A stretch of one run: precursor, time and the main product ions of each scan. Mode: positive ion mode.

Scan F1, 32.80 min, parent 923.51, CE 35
strong (>30%): 423.38 567.03 581.35 725.16
medium (5-30%): 365.42 405.41 441.30 549.21 599.28 743.05
weak (<5%): 295.35 566.18 582.10 585.16 726.05

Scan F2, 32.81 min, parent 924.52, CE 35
strong (>30%): 423.35 567.11 581.36 725.20
medium (5-30%): 365.38 405.38 406.33 424.33 441.32 549.19 566.49 568.10 582.46 599.30 726.28 743.25
weak (<5%): 584.96 586.08 600.24 742.55 744.11

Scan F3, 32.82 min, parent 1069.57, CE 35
strong (>30%): 423.44 567.09 581.43 725.26 742.95 923.18
medium (5-30%): 405.49 441.30 549.05 566.45 585.14 599.28 730.90 760.84 907.04 922.46
weak (<5%): 323.37 364.99 584.40 617.31 713.15

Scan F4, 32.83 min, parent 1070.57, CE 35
strong (>30%): 423.41 566.98 581.38 725.16 743.30 923.15
medium (5-30%): 405.41 424.36 441.34 549.07 568.09 582.45 584.95 599.32 726.18 731.18 742.59 760.77 922.50 924.17
weak (<5%): 365.32 724.53

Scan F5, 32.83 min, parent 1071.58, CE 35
strong (>30%): 423.41 566.92 581.39 725.14 726.19 743.11 923.11 924.16
medium (5-30%): 405.38 406.42 424.48 548.98 567.89 582.38 585.01 586.17 599.29 731.38 732.16 742.37 744.05 925.11

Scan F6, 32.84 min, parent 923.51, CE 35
strong (>30%): 423.34 567.03 581.34 725.15
medium (5-30%): 405.34 441.46 549.15 599.33 743.01
weak (<5%): 365.41 406.47 585.07

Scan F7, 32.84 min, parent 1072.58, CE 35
strong (>30%): 424.41 568.05 582.42 726.21 924.16
medium (5-30%): 406.55 423.40 425.42 567.03 569.02 581.41 585.88 599.50 600.47 725.16 727.31 732.17 743.09 743.99 745.16 923.30 925.16

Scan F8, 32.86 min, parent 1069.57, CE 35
strong (>30%): 405.49 423.44 567.17 581.34 725.23 923.29
medium (5-30%): 365.32 441.29 549.19 566.30 585.10 599.23 731.05 743.01 761.15 922.66
weak (<5%): 349.36 563.46 584.38 713.32 760.40 906.94

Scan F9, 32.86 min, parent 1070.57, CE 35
strong (>30%): 423.38 567.09 581.36 725.19 743.12 923.12
medium (5-30%): 365.47 405.40 406.44 424.35 441.23 568.19 582.38 585.05 599.33 726.26 731.12 742.30 760.66 907.15 924.16
weak (<5%): 549.22

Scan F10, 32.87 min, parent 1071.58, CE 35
strong (>30%): 423.39 567.02 581.39 725.17 726.21 742.98 923.16 924.19
medium (5-30%): 405.36 424.37 441.31 549.02 568.09 582.37 584.99 586.02 599.27 731.18 744.02 761.06
weak (<5%): 406.34 925.12

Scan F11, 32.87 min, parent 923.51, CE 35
strong (>30%): 423.36 567.09 581.37 725.19
medium (5-30%): 365.38 405.39 441.11 549.06 566.47 599.37 743.14
weak (<5%): 313.23 406.52 424.37 582.48 584.92

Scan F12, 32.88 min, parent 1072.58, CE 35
strong (>30%): 424.43 568.02 726.13 924.18
medium (5-30%): 405.37 406.51 423.52 567.11 581.49 582.46 583.42 584.95 586.11 725.17 727.25 732.16 743.08 744.06 745.01 761.75 923.24 925.18

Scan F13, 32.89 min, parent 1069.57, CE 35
strong (>30%): 423.35 567.19 581.41 725.27 743.02 923.32
medium (5-30%): 365.34 405.44 441.34 549.07 566.57 585.21 599.36 731.06 760.79 922.71
weak (<5%): 563.39 584.60 617.17 713.24 742.22 907.00

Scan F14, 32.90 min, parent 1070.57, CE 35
strong (>30%): 423.34 567.16 581.37 725.15 743.04 923.20
medium (5-30%): 405.33 424.37 441.47 549.20 566.48 568.18 582.49 585.05 599.25 726.25 731.16 742.31 761.07 924.14
weak (<5%): 617.23 743.98

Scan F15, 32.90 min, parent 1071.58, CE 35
strong (>30%): 423.38 567.05 581.43 725.16 726.24 742.90 923.13 924.17
medium (5-30%): 405.44 424.35 441.25 549.18 568.13 582.44 584.94 599.36 731.19 744.05 761.20 906.89 925.13
weak (<5%): 586.13

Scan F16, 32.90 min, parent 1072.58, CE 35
strong (>30%): 424.40 568.08 582.41 726.14 744.00 924.17
medium (5-30%): 406.47 423.40 567.01 581.42 583.43 585.01 586.12 600.26 725.15 727.18 732.10 742.97 745.00 761.66 923.22 925.14

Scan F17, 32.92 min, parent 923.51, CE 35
strong (>30%): 405.51 423.35 567.06 581.37 725.17
medium (5-30%): 365.56 441.43 549.35 598.96 599.62 743.21
weak (<5%): 295.72 349.39 424.30 429.48 527.36 545.19 568.18 585.03 707.38 726.37 744.42

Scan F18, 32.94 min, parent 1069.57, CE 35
strong (>30%): 423.39 566.99 581.40 725.15 743.09 923.25
medium (5-30%): 365.21 405.45 441.27 585.03 599.20 731.02 760.93 922.56
weak (<5%): 451.38 549.05 584.06 712.97 742.40 904.99 906.84

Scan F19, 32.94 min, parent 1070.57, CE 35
strong (>30%): 423.36 567.01 581.35 725.19 742.90 923.11
medium (5-30%): 405.45 424.39 441.33 582.33 584.90 599.24 726.34 731.03 924.24
weak (<5%): 365.28 548.99 568.03 617.34 760.58 761.25 907.37

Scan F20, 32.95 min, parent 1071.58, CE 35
strong (>30%): 423.37 567.11 581.34 725.17 726.22 743.11 923.19 924.24
medium (5-30%): 405.42 424.51 441.35 566.50 568.13 582.36 585.02 599.17 731.02 732.16 742.38 744.01 761.09 906.85

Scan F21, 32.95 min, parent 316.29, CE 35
strong (>30%): 280.33 298.31
medium (5-30%): 263.35 281.45 299.34
weak (<5%): 109.10 245.41 250.37 251.43 262.31 268.45

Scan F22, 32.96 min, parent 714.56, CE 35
strong (>30%): 696.39
medium (5-30%): 534.36 573.53
weak (<5%): 516.60 574.66

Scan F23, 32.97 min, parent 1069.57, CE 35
strong (>30%): 405.42 423.32 567.25 581.36 725.20 743.19 923.23
medium (5-30%): 365.34 441.51 549.01 566.63 584.55 585.16 599.44 730.93 742.57 760.92 907.08 922.60
weak (<5%): 533.56 724.58 889.34

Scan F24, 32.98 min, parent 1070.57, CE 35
strong (>30%): 423.39 566.98 581.36 725.20 923.15
medium (5-30%): 405.51 424.43 441.36 567.95 582.43 584.33 585.08 599.33 726.28 731.16 742.31 743.00 760.86 922.54 924.28
weak (<5%): 549.27 906.98

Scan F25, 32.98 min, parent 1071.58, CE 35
strong (>30%): 423.33 567.08 581.35 725.16 726.20 923.17 924.20
medium (5-30%): 405.46 424.40 441.34 549.13 568.00 582.36 584.82 599.33 731.11 732.16 742.30 743.18 744.13 760.89 925.20

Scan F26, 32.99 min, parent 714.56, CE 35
strong (>30%): 696.38
medium (5-30%): 534.45 573.51
weak (<5%): 516.38 574.52

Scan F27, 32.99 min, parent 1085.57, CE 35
strong (>30%): 405.51 423.46 567.32 581.39 725.20 742.96
medium (5-30%): 441.32 537.14 549.53 566.63 584.79 599.41 617.49 923.19 955.53
weak (<5%): 365.19 367.41 509.50 726.47 938.13 941.54 1047.57

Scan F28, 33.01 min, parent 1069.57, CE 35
strong (>30%): 423.37 567.13 581.41 725.09 923.20
medium (5-30%): 365.44 405.44 441.32 585.07 599.34 731.07 743.07 760.80 922.44
weak (<5%): 393.21 549.49 566.33 584.21 617.39 713.17 906.68

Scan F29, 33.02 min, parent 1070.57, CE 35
strong (>30%): 423.41 566.95 581.37 725.14 743.03 923.09
medium (5-30%): 365.30 405.50 424.51 441.27 549.23 568.10 582.42 584.97 599.17 726.28 731.24 742.42 743.90 761.26 924.26
weak (<5%): 406.59

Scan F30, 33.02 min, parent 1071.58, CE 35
strong (>30%): 423.36 567.10 581.35 725.19 726.22 743.16 923.12 924.19
medium (5-30%): 405.37 424.42 441.27 548.98 568.12 582.37 585.08 586.13 599.23 731.15 742.37 744.11 760.98 907.03

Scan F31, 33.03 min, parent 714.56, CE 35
strong (>30%): 696.39
medium (5-30%): 534.53 573.52
weak (<5%): 516.48 552.35 574.50

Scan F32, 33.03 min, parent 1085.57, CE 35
strong (>30%): 423.48 567.07 581.52 599.37 725.12
medium (5-30%): 405.38 441.42 485.30 549.09 583.05 585.04 617.42 742.55 761.16 922.65 923.28
weak (<5%): 317.38 463.46 537.47 758.62 873.13 1056.61

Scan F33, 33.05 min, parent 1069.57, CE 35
strong (>30%): 423.34 567.14 581.42 725.28 743.05 923.13
medium (5-30%): 365.37 405.49 441.30 549.27 566.51 585.02 599.19 713.21 731.11 760.65
weak (<5%): 584.36 724.61 893.01 904.92

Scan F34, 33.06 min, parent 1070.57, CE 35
strong (>30%): 423.38 567.00 581.40 725.11 923.12
medium (5-30%): 405.41 424.39 441.39 549.40 568.02 582.54 584.97 599.39 726.19 731.23 742.51 743.15 760.92 924.09
weak (<5%): 365.42 712.82 907.27

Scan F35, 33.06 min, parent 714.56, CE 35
strong (>30%): 696.39
medium (5-30%): 534.42 573.47
weak (<5%): 516.61 574.61

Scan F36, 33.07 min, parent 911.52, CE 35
strong (>30%): 421.36 439.38 597.29 614.98
medium (5-30%): 316.26 322.92 403.48 409.35 419.25 456.79 457.43 567.75 579.56 603.21 633.23 746.96 761.16 765.01 778.83 827.12
weak (<5%): 723.33 894.89

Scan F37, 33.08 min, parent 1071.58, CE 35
strong (>30%): 423.38 567.05 581.38 725.16 726.25 923.12 924.18
medium (5-30%): 405.46 424.49 441.16 549.02 568.08 582.37 584.26 585.08 599.29 731.10 742.57 743.20 744.02 760.92
weak (<5%): 365.34

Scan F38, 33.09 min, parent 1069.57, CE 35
strong (>30%): 405.55 423.36 567.16 581.46 725.13 923.22
medium (5-30%): 365.45 441.33 549.15 566.47 584.97 599.32 617.27 730.90 743.21 907.12 922.60
weak (<5%): 367.57 712.94 742.32 760.42 905.04

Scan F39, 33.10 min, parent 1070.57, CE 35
strong (>30%): 423.41 567.11 581.35 725.19 742.94 923.19
medium (5-30%): 405.42 424.56 441.25 549.21 566.40 568.25 582.45 584.91 599.29 726.26 731.08 760.93 907.32 924.30
weak (<5%): 365.43 617.22

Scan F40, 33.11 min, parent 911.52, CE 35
strong (>30%): 439.30 597.32 615.20
medium (5-30%): 279.08 305.21 315.16 381.26 403.10 421.37 457.03 567.27 579.32 602.70 603.31 614.48 632.67 747.21 761.03 765.08 778.99
weak (<5%): 403.71 455.45

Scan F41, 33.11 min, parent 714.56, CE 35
strong (>30%): 696.42
medium (5-30%): 534.54 573.45
weak (<5%): 516.62 574.58

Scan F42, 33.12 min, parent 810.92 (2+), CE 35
strong (>30%): 679.88 680.63 736.40 737.10
medium (5-30%): 666.12 667.22 681.53 722.70 723.72 727.60 738.07 788.15 788.90 792.93 793.77 994.45 1065.60 1066.58 1164.64 1165.58 1221.67 1222.70

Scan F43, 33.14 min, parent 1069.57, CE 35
strong (>30%): 423.49 566.91 581.40 725.23 923.20
medium (5-30%): 365.39 405.43 441.38 585.04 599.44 724.46 731.00 742.48 743.22 761.01
weak (<5%): 393.21 440.76 549.29 617.22

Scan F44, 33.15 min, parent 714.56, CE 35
strong (>30%): 696.40
medium (5-30%): 534.36 573.51
weak (<5%): 516.48 552.02 574.56

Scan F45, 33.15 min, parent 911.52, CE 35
strong (>30%): 421.39 439.24 597.34 603.31 615.01
medium (5-30%): 283.31 305.30 323.23 381.39 403.05 409.30 422.64 456.31 579.46 614.33 632.33 633.27 728.21 761.02 764.95 779.06
weak (<5%): 435.32

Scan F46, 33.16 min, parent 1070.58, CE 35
strong (>30%): 423.36 567.05 581.35 725.20 742.93 923.21
medium (5-30%): 405.40 424.42 568.07 582.50 584.45 585.20 599.29 726.16 731.13 744.10 760.88 922.61 924.28
weak (<5%): 441.26 549.20 713.24

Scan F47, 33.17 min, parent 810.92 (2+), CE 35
strong (>30%): 679.89 680.53 736.40 737.14 1164.67
medium (5-30%): 666.16 681.50 722.63 723.64 728.02 738.03 788.17 789.06 793.53 794.26 994.50 995.43 1065.59 1165.59 1166.65 1221.68 1222.76

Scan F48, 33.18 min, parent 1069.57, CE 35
strong (>30%): 423.37 566.95 581.44 725.11 923.33
medium (5-30%): 365.47 405.38 441.37 549.25 585.08 599.27 731.06 742.40 743.12 761.11 922.65
weak (<5%): 579.54 617.45 713.00 760.18 888.67 906.94

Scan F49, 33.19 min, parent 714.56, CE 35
strong (>30%): 696.41
medium (5-30%): 534.38 573.50
weak (<5%): 516.53 574.48

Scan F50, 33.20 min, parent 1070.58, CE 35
strong (>30%): 423.40 567.08 581.38 725.19 743.08 923.14
medium (5-30%): 365.49 405.46 424.44 441.35 549.00 568.19 582.37 584.89 599.40 726.33 731.11 744.30 761.02 924.20
weak (<5%): 586.01 907.00

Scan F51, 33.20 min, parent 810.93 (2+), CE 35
strong (>30%): 680.13 736.66
medium (5-30%): 666.13 681.23 722.46 723.24 737.47 738.15 788.62 793.58 1065.58 1164.64 1165.68 1221.67 1222.56
weak (<5%): 667.07 727.69 728.48 787.90 994.54 1066.58 1166.60

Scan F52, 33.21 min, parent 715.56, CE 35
strong (>30%): 696.42 697.45
medium (5-30%): 534.43 535.51 573.49
weak (<5%): 552.20 574.62 575.55

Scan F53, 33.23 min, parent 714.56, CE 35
strong (>30%): 696.38
medium (5-30%): 534.43 573.50
weak (<5%): 516.64 551.96 574.56

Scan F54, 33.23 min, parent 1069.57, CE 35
strong (>30%): 423.47 567.02 581.37 725.28 923.21
medium (5-30%): 365.48 405.55 441.13 549.12 599.23 713.26 731.00 742.50 743.21
weak (<5%): 417.42 583.83 584.89 617.13 724.06 760.40 856.59 907.36

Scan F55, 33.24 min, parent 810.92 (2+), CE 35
strong (>30%): 680.13 736.66
medium (5-30%): 666.19 681.06 722.73 727.80 737.64 787.89 788.64 792.91 793.75 1065.54 1066.65 1164.68 1165.68 1221.62 1222.70
weak (<5%): 666.99 671.24 723.70 794.96 994.68

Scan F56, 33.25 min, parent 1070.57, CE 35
strong (>30%): 423.33 567.03 581.38 725.15 743.00 923.15
medium (5-30%): 405.40 424.37 549.54 568.08 582.38 585.00 599.32 726.26 731.16 760.88 924.20
weak (<5%): 440.92 441.53 600.57 713.25 744.17

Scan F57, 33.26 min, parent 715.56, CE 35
strong (>30%): 696.40 697.50
medium (5-30%): 534.43 535.41 573.50 575.56
weak (<5%): 552.00 574.66

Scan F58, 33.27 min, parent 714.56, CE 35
strong (>30%): 696.41
medium (5-30%): 534.42 573.54
weak (<5%): 516.42 574.63

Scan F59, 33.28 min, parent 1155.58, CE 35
strong (>30%): 423.45 581.46 725.13 810.61
medium (5-30%): 365.50 389.23 405.54 441.20 566.94 585.19 599.43 731.32 743.12 811.64 815.22 833.23 928.97 973.09 990.75 1009.00 1097.34 1118.81

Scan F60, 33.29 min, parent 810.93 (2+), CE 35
strong (>30%): 679.90 680.56 736.41 737.17
medium (5-30%): 665.86 666.65 681.53 722.64 723.71 727.80 788.12 789.11 793.24 794.22 994.53 1065.60 1164.64 1165.65 1166.74 1221.64 1222.64
weak (<5%): 1066.67

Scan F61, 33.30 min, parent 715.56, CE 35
strong (>30%): 696.45 697.42
medium (5-30%): 534.43 535.46 573.51
weak (<5%): 552.09 574.58 575.57

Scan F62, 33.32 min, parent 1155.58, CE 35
strong (>30%): 423.44 566.82 581.41 585.10 725.25 731.24 1008.58
medium (5-30%): 405.63 441.47 535.44 599.25 712.85 742.95 810.57 832.70 833.43 990.32 991.34 1009.23 1092.91 1108.42 1119.07

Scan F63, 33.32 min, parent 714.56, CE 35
strong (>30%): 696.39
medium (5-30%): 534.43 573.53
weak (<5%): 516.62 574.58

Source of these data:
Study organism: Glycine max
Instrument: LTQ-FT (Thermo Fisher Scientific)
Sample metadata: tissue: green seed; organism: Glycine max; cultivar: Koitozairai
Data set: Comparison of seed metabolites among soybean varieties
